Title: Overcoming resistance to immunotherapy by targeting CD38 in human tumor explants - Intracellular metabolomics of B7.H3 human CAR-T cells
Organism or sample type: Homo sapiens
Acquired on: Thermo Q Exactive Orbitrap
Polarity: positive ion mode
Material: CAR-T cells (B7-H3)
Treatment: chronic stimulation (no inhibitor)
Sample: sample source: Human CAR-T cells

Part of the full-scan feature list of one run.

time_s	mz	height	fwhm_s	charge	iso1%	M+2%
648	154.098	1.9e6	59	-	-	-
655	347.073	2.3e6	15	1	10	-
658	508.004	7.2e6	12	1	12	4
658	230.114	6.8e6	21	1	10	-
663	337.172	8.8e6	12	1	14	1
668	166.071	1.1e7	11	-	-	-
668	340.088	2.2e6	19	1	12	4
672	252.993	2.1e6	26	1	8	-
672	365.083	2.1e6	13	1	12	-
677	136.062	2.4e6	35	1	7	-
685	184.108	1.1e7	41	1	9	1
689	236.124	2.8e6	15	1	8	-
692	710.079	2.4e6	41	1	4	-
698	709.936	2.7e6	40	-	-	-
699	177.087	1.8e7	19	1	7	-
699	145.061	2.1e6	19	-	-	-
714	166.071	4.1e6	6	-	-	-
716	347.073	3.5e6	12	1	11	3
718	307.077	4.2e6	9	1	12	-
718	619.167	2.9e6	12	1	21	9
719	166.071	3.9e6	8	-	-	-
733	171.113	3.8e6	313	-	-	-
751	230.114	2.8e6	24	-	-	-
753	133.097	2.2e6	17	1	6	-
755	116.071	2.6e6	17	-	-	-
768	161.129	2.3e6	19	1	8	-
772	104.071	2.9e6	50	-	-	-
795	101.071	7.5e6	7	-	-	-
795	145.061	3.6e6	8	-	-	-
801	177.087	3.6e7	23	1	7	1
801	101.071	1.7e7	6	-	-	-
801	145.061	4.1e6	14	1	6	-
805	118.086	5.1e6	13	-	-	-
805	130.159	2.7e6	126	-	-	-
813	101.071	3.5e7	5	1	0	-
814	147.113	3.1e6	18	1	7	-
815	101.071	3.8e7	5	1	5	-
819	101.071	3.7e7	14	1	5	-
819	155.127	2.4e7	18	-	-	-
819	137.104	1.2e7	18	-	-	-
819	104.071	2.8e6	40	-	-	-
837	172.134	2.7e6	178	-	-	-
840	83.061	2.3e6	39	-	-	-
845	118.086	5.1e6	6	-	-	-
846	175.119	9.6e7	22	1	7	-
847	185.128	1.6e8	24	1	0	-
847	100.087	1.5e7	21	1	5	-
847	83.061	2.7e6	11	-	-	-
847	184.131	2.1e6	22	-	-	-
848	184.124	7.3e6	24	-	-	-
857	104.071	2.3e6	11	-	-	-
857	83.061	2.1e6	14	-	-	-
871	104.071	2.6e6	159	-	-	-
919	89.071	2.6e6	36	1	4	-
925	172.134	2.7e6	32	-	-	-
939	172.134	2.7e6	34	-	-	-
988	176.103	2.3e6	24	1	7	-
1006	172.134	2.9e6	42	-	-	-
1017	163.072	2.2e6	24	-	-	-
1019	124.087	2.0e6	5	1	7	-
1033	124.087	3.5e6	5	-	-	-
1036	118.086	7.4e6	24	-	-	-
1036	130.159	4.9e6	18	1	8	-
1036	171.113	3.5e6	37	-	-	-
1041	172.133	2.8e6	42	-	-	-
1044	165.087	7.3e7	12	-	-	-
1053	165.087	8.7e7	17	1	6	1
1059	118.086	4.1e6	10	-	-	-
1066	130.958	2.5e6	7	-	-	-
1069	128.949	3.4e6	11	-	-	-
1069	130.958	3.2e6	7	-	-	-
1070	402.883	1.5e7	20	1	5	3
1070	486.865	7.4e6	20	-	-	-
1070	358.893	6.7e6	20	-	-	-
1070	128.959	4.4e6	25	-	-	-
1070	738.813	3.2e6	16	-	-	-
1070	720.776	2.9e6	17	-	-	-
1070	822.795	2.5e6	17	1	15	-
1071	168.946	5.6e7	23	1	1	-
1071	318.900	1.8e7	21	1	4	3
1071	424.865	1.4e7	20	1	5	3
1071	252.929	8.7e6	22	1	3	-
1071	296.918	7.3e6	21	1	6	-
1071	570.848	6.6e6	18	1	8	5
1071	464.884	5.6e6	21	1	8	5
1071	548.867	3.9e6	17	1	11	6
1071	380.900	3.8e6	21	-	-	-
1071	526.884	3.6e6	20	1	9	5
1071	354.896	2.4e6	18	-	-	-
1073	212.936	3.0e6	22	-	-	-
1073	800.813	2.6e6	17	1	11	-
1074	274.910	1.4e8	22	1	2	-
1074	340.882	7.7e7	20	1	4	2
1074	380.875	4.9e7	18	1	4	2
1074	446.847	3.1e7	18	1	5	-
1074	486.839	1.7e7	18	1	5	3
1074	508.848	7.1e6	18	1	8	4
1074	592.830	5.3e6	18	-	-	-
1074	654.830	4.8e6	18	1	11	6
1074	676.812	4.6e6	17	1	10	-
1074	698.793	4.1e6	18	-	-	-
1074	632.848	3.7e6	20	-	-	-
1074	420.868	3.4e6	18	-	-	-
1074	782.776	2.4e6	18	1	18	-
1074	764.739	2.2e6	16	-	-	-
1074	906.778	2.1e6	16	-	-	-
1074	760.794	1.9e6	17	-	-	-
1075	128.954	5.4e8	23	1	1	-
1075	234.918	1.6e8	22	1	3	2
1075	552.812	1.5e7	18	1	6	4
1075	208.939	1.3e7	22	-	-	-
1075	530.830	6.5e6	18	1	7	3
1075	592.804	5.2e6	16	1	8	7
1075	636.794	4.9e6	17	1	9	-
1075	658.776	4.4e6	18	1	8	-
1075	804.759	1.9e6	16	-	-	-
1076	314.903	7.3e6	21	1	4	-
1077	614.811	5.0e6	18	-	-	-
1077	128.958	3.9e6	24	-	-	-
1077	128.949	3.5e6	10	-	-	-
1077	276.915	2.1e6	20	-	-	-
1078	716.831	3.3e6	18	-	-	-
1078	234.077	2.3e6	31	1	7	-
1081	124.087	2.4e6	5	-	-	-
1093	124.087	4.2e6	5	-	-	-
1096	144.928	1.2e7	14	1	1	8
1096	250.892	2.8e6	20	1	3	8
1096	290.885	2.2e6	19	1	3	8
1098	250.051	1.9e6	26	-	-	-
1100	124.087	3.8e6	5	-	-	-
1100	83.061	2.7e6	5	1	5	-
1100	105.043	2.0e6	5	-	-	-
1104	160.902	2.9e6	18	1	1	14
1120	165.087	5.6e6	27	-	-	-
1134	186.222	1.2e7	108	1	13	-
1134	118.087	6.3e6	108	-	-	-
1134	130.159	5.0e6	51	1	7	-
1134	234.918	4.4e6	5	1	2	-
1134	274.911	4.2e6	5	1	3	-
1134	171.113	3.1e6	108	-	-	-
1134	202.217	2.7e6	108	-	-	-
1134	146.165	2.5e6	108	1	9	-
1134	340.883	2.5e6	5	-	-	-
1134	172.134	2.4e6	108	-	-	-
1144	124.087	2.0e6	5	-	-	-
1167	124.087	3.4e6	5	-	-	-
1182	212.096	1.5e7	101	1	7	5
1189	132.102	6.3e6	57	1	6	-
